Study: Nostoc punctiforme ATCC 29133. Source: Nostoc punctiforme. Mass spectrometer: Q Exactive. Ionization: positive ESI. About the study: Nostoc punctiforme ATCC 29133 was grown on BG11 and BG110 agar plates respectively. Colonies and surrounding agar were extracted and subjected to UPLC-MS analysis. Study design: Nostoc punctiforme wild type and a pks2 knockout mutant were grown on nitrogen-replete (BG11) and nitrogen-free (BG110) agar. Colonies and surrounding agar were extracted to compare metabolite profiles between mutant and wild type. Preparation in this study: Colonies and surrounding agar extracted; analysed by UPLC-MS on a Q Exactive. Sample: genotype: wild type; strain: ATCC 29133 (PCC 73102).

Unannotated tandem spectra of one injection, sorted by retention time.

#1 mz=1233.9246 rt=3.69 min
Tall, above 33% of base peak: m/z 325.1129
Medium, 8-33%: m/z 326.1165, 487.1666
Short, below 8%: m/z 289.0910, 342.1411, 749.1096

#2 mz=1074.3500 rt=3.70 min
Tall, above 33% of base peak: m/z 325.1132, 347.0959
Medium, 8-33%: m/z 185.0423, 326.1169, 507.1282, 509.1503, 523.1000, 653.1926, 671.1992, 833.2548
Short, below 8%: m/z 163.0607, 289.0925, 346.0428, 432.6550, 487.1682, 493.1521, 654.1912, 750.5886, 995.2999, 996.3110, 1046.6406

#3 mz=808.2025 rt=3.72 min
Tall, above 33% of base peak: m/z 112.0511
Medium, 8-33%: m/z 127.0393, 145.0497
Short, below 8%: m/z 97.0291, 324.0589

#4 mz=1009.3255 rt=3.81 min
Tall, above 33% of base peak: m/z 145.0497, 253.0708, 271.0811, 307.1025
Medium, 8-33%: m/z 163.0601, 241.0711, 289.0923, 308.1064, 385.1124, 397.1135, 415.1230, 433.1349
Short, below 8%: m/z 229.0701, 451.1455, 469.1561

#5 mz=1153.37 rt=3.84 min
Tall, above 33% of base peak: m/z 253.0710, 271.0817, 307.1022
Medium, 8-33%: m/z 163.0600, 241.0711, 289.0916, 325.1126, 385.1149, 415.1232, 451.1448
Short, below 8%: m/z 173.0444, 229.0713, 308.1055, 433.1343, 577.1730

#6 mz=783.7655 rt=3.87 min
Tall, above 33% of base peak: m/z 127.0393, 145.0496, 253.0695, 307.1015
Medium, 8-33%: m/z 241.0708, 271.0824, 289.0933, 323.0982, 328.7329, 670.5699, 769.5409
Short, below 8%: m/z 163.0601, 308.1097, 433.1357, 433.4615, 476.8314, 507.1300, 560.8189

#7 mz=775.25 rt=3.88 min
Tall, above 33% of base peak: m/z 127.0393, 145.0497, 253.0710, 307.1024
Medium, 8-33%: m/z 163.0604, 241.0707, 271.0816, 289.0922
Short, below 8%: m/z 146.0531, 308.1053

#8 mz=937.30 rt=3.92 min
Tall, above 33% of base peak: m/z 145.0497, 253.0701, 307.1020
Medium, 8-33%: m/z 163.0601, 229.0701, 241.0709, 271.0815, 289.0919, 308.1059, 323.0970
Short, below 8%: m/z 133.0498, 146.0522, 214.2069, 299.8173, 397.1064, 485.1514

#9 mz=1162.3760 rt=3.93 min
Tall, above 33% of base peak: m/z 253.0706, 307.1024
Medium, 8-33%: m/z 163.0605, 241.0703, 271.0813, 289.0923, 308.1065, 433.1345, 613.1955
Short, below 8%: m/z 229.0701, 254.0745, 272.0861, 306.6735, 385.1133, 397.1116, 469.1579, 486.3477, 606.8348, 822.4905, 1006.4290, 1130.7169

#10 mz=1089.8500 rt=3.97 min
Tall, above 33% of base peak: m/z 253.0707, 307.1024
Medium, 8-33%: m/z 163.0602, 179.0556, 241.0713, 271.0795, 289.0920, 451.1477
Short, below 8%: m/z 229.0700, 385.1134, 397.1112, 433.1343

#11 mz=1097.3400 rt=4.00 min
Tall, above 33% of base peak: m/z 253.0708, 271.0815, 307.1023
Medium, 8-33%: m/z 163.0606, 179.0559, 241.0712, 289.0921
Short, below 8%: m/z 229.0714, 308.1056, 323.0951, 385.1124, 415.1217, 433.1335, 451.1434, 535.4024, 557.8591, 1055.8411

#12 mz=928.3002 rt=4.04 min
Tall, above 33% of base peak: m/z 145.0496, 253.0706, 307.1024
Medium, 8-33%: m/z 163.0603, 229.0709, 241.0705, 271.0809, 289.0916, 308.1067, 385.1143, 433.1346, 451.1440
Short, below 8%: m/z 128.0424, 146.0530, 173.0446, 254.0746, 272.0861, 373.1136, 397.1129, 415.1242, 469.1566, 613.1997

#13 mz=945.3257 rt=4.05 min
Tall, above 33% of base peak: m/z 145.0497, 253.0705, 307.1028
Medium, 8-33%: m/z 163.0604, 229.0715, 241.0706, 271.0822, 289.0920, 308.1058, 385.1137, 415.1241, 433.1346, 451.1452
Short, below 8%: m/z 173.0448, 254.0739, 613.1979

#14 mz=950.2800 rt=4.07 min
Tall, above 33% of base peak: m/z 950.2804
Short, below 8%: m/z 145.0496, 159.0649, 241.0697, 253.0704, 271.0825, 307.1014, 309.7272, 329.0853, 414.0880, 473.1266, 492.8531, 509.1495, 755.7991, 779.2167, 815.2397, 860.2477

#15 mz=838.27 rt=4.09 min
Tall, above 33% of base peak: m/z 127.0392, 145.0497, 253.0714, 307.1028
Medium, 8-33%: m/z 163.0601, 241.0713, 271.0816, 289.0914
Short, below 8%: m/z 128.0426, 229.0700, 254.0731, 308.1037, 385.1154, 397.1148, 433.1356, 451.1404, 555.1896

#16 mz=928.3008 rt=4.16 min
Tall, above 33% of base peak: m/z 145.0497, 253.0708, 271.0812, 307.1024
Medium, 8-33%: m/z 163.0602, 229.0708, 241.0706, 289.0917, 308.1057, 385.1134, 415.1237, 433.1362, 451.1458
Short, below 8%: m/z 128.0429, 146.0531, 173.0447, 254.0747, 397.1131, 469.1548, 613.1992

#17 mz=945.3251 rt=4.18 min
Tall, above 33% of base peak: m/z 145.0496, 253.0705, 271.0809, 307.1026
Medium, 8-33%: m/z 163.0603, 241.0704, 289.0913, 385.1100, 433.1336, 451.1488
Short, below 8%: m/z 229.0728, 252.8588, 260.1430, 406.6502, 408.1663, 541.9017, 769.2816

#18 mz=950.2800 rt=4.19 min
Tall, above 33% of base peak: m/z 950.2808
Short, below 8%: m/z 145.0503, 160.2080, 529.6346, 602.5645

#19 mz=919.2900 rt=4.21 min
Tall, above 33% of base peak: m/z 127.0392, 145.0495, 253.0702, 307.1025
Medium, 8-33%: m/z 163.0603, 229.0717, 241.0710, 271.0808, 289.0912, 308.1064, 385.1121, 415.1244, 433.1381
Short, below 8%: m/z 128.0426, 254.0736, 451.1454

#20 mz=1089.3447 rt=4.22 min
Tall, above 33% of base peak: m/z 253.0710, 307.1025, 323.0975
Medium, 8-33%: m/z 163.0605, 179.0551, 229.0709, 241.0709, 271.0818, 289.0920, 308.1073, 341.1064, 385.1118, 415.1240, 433.1350, 451.1448, 485.1507, 613.1983
Short, below 8%: m/z 254.0750, 324.0999

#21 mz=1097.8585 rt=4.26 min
Tall, above 33% of base peak: m/z 253.0708, 271.0816, 307.1025, 323.0977
Medium, 8-33%: m/z 163.0604, 229.0702, 241.0706, 289.0926, 308.1054, 324.1006, 341.1088, 385.1125, 415.1231, 433.1330, 451.1435, 469.1511, 485.1484
Short, below 8%: m/z 179.0549, 290.0956

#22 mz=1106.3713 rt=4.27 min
Tall, above 33% of base peak: m/z 253.0708, 271.0818, 307.1034, 323.0984
Medium, 8-33%: m/z 241.0706, 289.0926, 308.1052, 341.1098, 385.1107, 397.1199, 415.1242, 434.1411, 451.1500, 479.1257, 485.1539, 678.3397, 785.2174
Short, below 8%: m/z 163.0598, 167.0258, 173.0444, 186.1472, 221.9639, 229.0709, 236.7526, 305.9511

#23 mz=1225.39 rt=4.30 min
Tall, above 33% of base peak: m/z 253.0706, 271.0823, 307.1029
Medium, 8-33%: m/z 241.0706, 289.0923, 308.1074, 385.1104, 451.1472
Short, below 8%: m/z 211.0598, 229.0695, 272.0869, 415.1262, 433.1388, 466.5288, 615.2802, 635.4078, 1194.7983

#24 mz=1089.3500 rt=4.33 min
Tall, above 33% of base peak: m/z 253.0709, 271.0815, 307.1028, 323.0971
Medium, 8-33%: m/z 163.0600, 241.0708, 289.0916, 308.1054, 341.1057, 433.1363, 485.1484
Short, below 8%: m/z 179.0557, 229.0702, 254.0748, 272.0879, 324.1017, 337.8603, 373.1118, 377.2909, 385.1172, 397.1140, 415.1271, 450.2549, 451.1454, 492.0044, 559.1716, 582.1496, 870.1600

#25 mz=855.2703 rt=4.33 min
Tall, above 33% of base peak: m/z 127.0392, 145.0497, 253.0708, 307.1023
Medium, 8-33%: m/z 133.0498, 163.0604, 179.0553, 241.0713, 271.0814, 289.0917, 308.1057, 385.1136
Short, below 8%: m/z 229.0714, 254.0740, 415.1242, 451.1460

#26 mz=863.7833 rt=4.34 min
Tall, above 33% of base peak: m/z 127.0392, 145.0496, 253.0706, 307.1023
Medium, 8-33%: m/z 133.0495, 163.0602, 179.0553, 229.0701, 241.0710, 271.0805, 289.0912, 308.1053
Short, below 8%: m/z 385.1134, 415.1212, 451.1437

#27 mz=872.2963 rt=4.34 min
Tall, above 33% of base peak: m/z 127.0393, 145.0497, 253.0706, 307.1024
Medium, 8-33%: m/z 133.0496, 163.0605, 179.0551, 241.0707, 271.0814, 289.0918, 308.1053, 433.1353
Short, below 8%: m/z 128.0425, 229.0709, 323.0967, 385.1103, 397.1144, 415.1227, 451.1442

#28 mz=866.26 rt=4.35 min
Tall, above 33% of base peak: m/z 127.0393, 145.0497, 253.0720, 307.1021, 669.1810, 813.2291
Medium, 8-33%: m/z 133.0495, 163.0607, 179.0555, 241.0716, 271.0828, 289.0926, 308.1054, 363.0916, 507.1323, 635.1735, 670.1844
Short, below 8%: m/z 128.0428, 229.0697, 331.0641, 493.1160, 509.1081, 578.3523, 582.6042, 636.1816, 637.1620, 638.8712, 814.2321

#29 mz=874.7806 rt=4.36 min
Tall, above 33% of base peak: m/z 127.0392, 145.0497, 398.0961, 669.1877, 685.1495
Medium, 8-33%: m/z 173.0450, 229.0703, 241.0704, 253.0711, 271.0810, 289.0916, 307.1023, 326.0754, 407.1031, 479.1212, 551.1439, 551.6476, 552.1511, 560.1535, 632.1718, 632.6713, 633.1730, 635.1816, 670.1897, 704.1889, 704.6926, 813.2264, 829.1926

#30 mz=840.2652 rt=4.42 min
Tall, above 33% of base peak: m/z 127.0393, 145.0497, 253.0705, 307.1025
Medium, 8-33%: m/z 163.0604, 241.0707, 271.0811, 289.0924, 308.1072, 792.6403
Short, below 8%: m/z 146.0532, 149.0444

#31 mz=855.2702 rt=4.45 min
Tall, above 33% of base peak: m/z 127.0391, 145.0498, 253.0713, 307.1022
Medium, 8-33%: m/z 133.0496, 163.0600, 179.0553, 241.0706, 271.0815, 289.0909, 385.1141, 415.1219
Short, below 8%: m/z 229.0717, 291.8645, 308.1078, 403.7415, 613.1958, 669.1409

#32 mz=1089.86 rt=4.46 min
Tall, above 33% of base peak: m/z 253.0708, 307.1024
Medium, 8-33%: m/z 163.0601, 229.0707, 241.0701, 271.0811, 289.0920, 385.1140, 415.1248, 433.1348, 451.1454
Short, below 8%: m/z 254.0743, 308.1063, 397.1121, 469.1542

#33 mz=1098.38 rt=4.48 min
Tall, above 33% of base peak: m/z 253.0705, 271.0813, 307.1026
Medium, 8-33%: m/z 163.0602, 241.0706, 289.0917, 385.1133, 433.1351, 451.1453
Short, below 8%: m/z 229.0703, 254.0744, 272.0839, 308.1070, 373.1147, 397.1145, 415.1263, 469.1566, 559.1655, 613.1981

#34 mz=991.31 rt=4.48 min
Tall, above 33% of base peak: m/z 145.0497, 253.0701, 307.1018
Medium, 8-33%: m/z 163.0598, 241.0704, 271.0818, 289.0919, 433.1325
Short, below 8%: m/z 173.0448, 214.7707, 229.0712, 251.1692, 280.0551, 308.1075, 394.9403, 451.1446, 479.4797, 495.3740, 620.3766, 687.7223, 869.0117

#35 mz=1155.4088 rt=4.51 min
Tall, above 33% of base peak: m/z 253.0707, 307.1028
Medium, 8-33%: m/z 241.0708, 271.0819, 289.0923, 308.1050, 385.1125, 415.1237, 433.1342, 451.1461, 613.1962
Short, below 8%: m/z 163.0600, 229.0713, 254.0748, 397.1122, 469.1564, 559.1652, 577.1805, 595.1901

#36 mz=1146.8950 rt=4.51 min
Tall, above 33% of base peak: m/z 253.0706, 307.1024
Medium, 8-33%: m/z 163.0600, 229.0704, 241.0712, 271.0811, 289.0922, 308.1064, 385.1128, 415.1244, 433.1371, 451.1452, 613.1931
Short, below 8%: m/z 254.0741, 373.1101, 397.1137, 434.1393, 452.1479, 469.1579

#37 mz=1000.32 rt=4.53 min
Tall, above 33% of base peak: m/z 145.0495, 253.0711, 271.0812, 307.1025
Medium, 8-33%: m/z 163.0604, 241.0706, 289.0916, 308.1060, 451.1429
Short, below 8%: m/z 229.0717, 373.1119, 385.1150, 433.1344, 445.6551, 469.1540

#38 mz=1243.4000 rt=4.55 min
Tall, above 33% of base peak: m/z 253.0706, 307.1024
Medium, 8-33%: m/z 241.0708, 271.0805, 289.0920, 415.1241, 433.1334, 451.1473
Short, below 8%: m/z 190.9389, 223.0594, 229.0716, 303.6881, 308.1069, 323.2205, 385.1108, 397.1154, 469.1572, 607.6017, 738.1295

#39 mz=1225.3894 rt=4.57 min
Tall, above 33% of base peak: m/z 253.0711, 307.1028
Medium, 8-33%: m/z 241.0709, 271.0816, 289.0925, 308.1049, 433.1354
Short, below 8%: m/z 192.0508, 253.9953, 254.0742, 309.1067, 442.4063, 552.0797, 632.0319, 639.4984, 649.4767, 681.0641, 1048.1279

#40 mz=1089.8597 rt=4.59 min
Tall, above 33% of base peak: m/z 253.0708, 307.1026
Medium, 8-33%: m/z 163.0602, 229.0705, 241.0704, 271.0813, 289.0916, 308.1058, 385.1131, 415.1250, 433.1347, 451.1438
Short, below 8%: m/z 173.0451, 254.0746, 373.1126, 397.1138, 469.1548, 613.1983

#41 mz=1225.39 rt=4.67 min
Tall, above 33% of base peak: m/z 253.0709, 271.0814, 307.1016
Medium, 8-33%: m/z 241.0710, 289.0919, 433.1335, 905.1624
Short, below 8%: m/z 188.0217, 209.1759, 229.0712, 385.1134, 493.0164, 755.8604, 834.5082, 861.6688

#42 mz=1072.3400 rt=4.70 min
Tall, above 33% of base peak: m/z 253.0703, 271.0808, 307.1023
Medium, 8-33%: m/z 163.0601, 229.0708, 241.0712, 289.0908, 308.1064, 396.0905, 415.1268, 433.1309, 606.7766, 762.6324, 992.3167

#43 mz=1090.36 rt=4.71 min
Tall, above 33% of base peak: m/z 241.0705, 253.0707, 271.0811, 307.1033
Medium, 8-33%: m/z 229.0707, 254.0738, 289.0916, 308.1060, 323.0962, 415.1233, 1067.8854
Short, below 8%: m/z 163.0599, 173.0449, 332.1363, 514.4346, 862.0541

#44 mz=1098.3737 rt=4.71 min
Tall, above 33% of base peak: m/z 253.0708, 307.1019
Medium, 8-33%: m/z 163.0601, 241.0706, 271.0811, 289.0919, 308.1056, 323.0971, 385.1171, 433.1368, 754.8669
Short, below 8%: m/z 211.0596, 228.0608, 232.2465, 338.1399, 388.8027, 394.0920, 613.2078

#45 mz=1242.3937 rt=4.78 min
Tall, above 33% of base peak: m/z 253.0707, 307.1024, 323.0974
Medium, 8-33%: m/z 179.0545, 241.0705, 271.0813, 289.0909, 308.1053, 341.1078, 385.1125, 397.1123, 415.1242, 433.1360, 451.1450, 485.1526
Short, below 8%: m/z 229.0703, 254.0742, 305.0854, 577.1782

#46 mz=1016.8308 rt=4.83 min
Tall, above 33% of base peak: m/z 145.0498, 253.0709, 307.1026
Medium, 8-33%: m/z 163.0601, 179.0553, 241.0702, 271.0814, 289.0920
Short, below 8%: m/z 229.0709, 254.0737, 397.1143, 433.1328, 451.1450

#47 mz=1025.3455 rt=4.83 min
Tall, above 33% of base peak: m/z 145.0499, 253.0709, 307.1025
Medium, 8-33%: m/z 179.0552, 241.0708, 271.0812, 289.0914
Short, below 8%: m/z 229.0709, 308.1059, 338.3706, 383.6794, 385.1153, 415.1252, 433.1339, 451.1469, 632.1731, 635.6774, 704.1949

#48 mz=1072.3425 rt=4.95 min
Tall, above 33% of base peak: m/z 253.0715, 307.1024
Medium, 8-33%: m/z 241.0701, 271.0809, 289.0925, 754.0661
Short, below 8%: m/z 152.0571, 433.1318, 450.9878, 534.8279, 697.1451, 967.5068

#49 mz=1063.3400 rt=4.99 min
Tall, above 33% of base peak: m/z 253.0708, 271.0818, 307.1027
Medium, 8-33%: m/z 163.0602, 241.0715, 289.0919, 385.1136, 415.1238, 433.1336
Short, below 8%: m/z 173.0448, 211.0587, 229.0705, 254.0744, 281.0410, 308.1052, 373.1162, 397.1145, 589.1486, 603.9366, 728.4825

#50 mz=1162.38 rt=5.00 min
Tall, above 33% of base peak: m/z 253.0704, 307.1022
Medium, 8-33%: m/z 163.0602, 241.0703, 271.0817, 289.0905, 433.1343
Short, below 8%: m/z 308.1059, 385.1141, 415.1278, 451.1452, 469.1574, 824.3358, 841.8524

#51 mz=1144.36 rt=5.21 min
Tall, above 33% of base peak: m/z 253.0710, 307.1026
Medium, 8-33%: m/z 163.0602, 241.0708, 271.0816, 289.0922, 308.1054, 385.1133, 415.1255, 433.1343
Short, below 8%: m/z 223.0600, 229.0710, 254.0745, 317.0902, 451.1395, 607.8682, 1127.9038
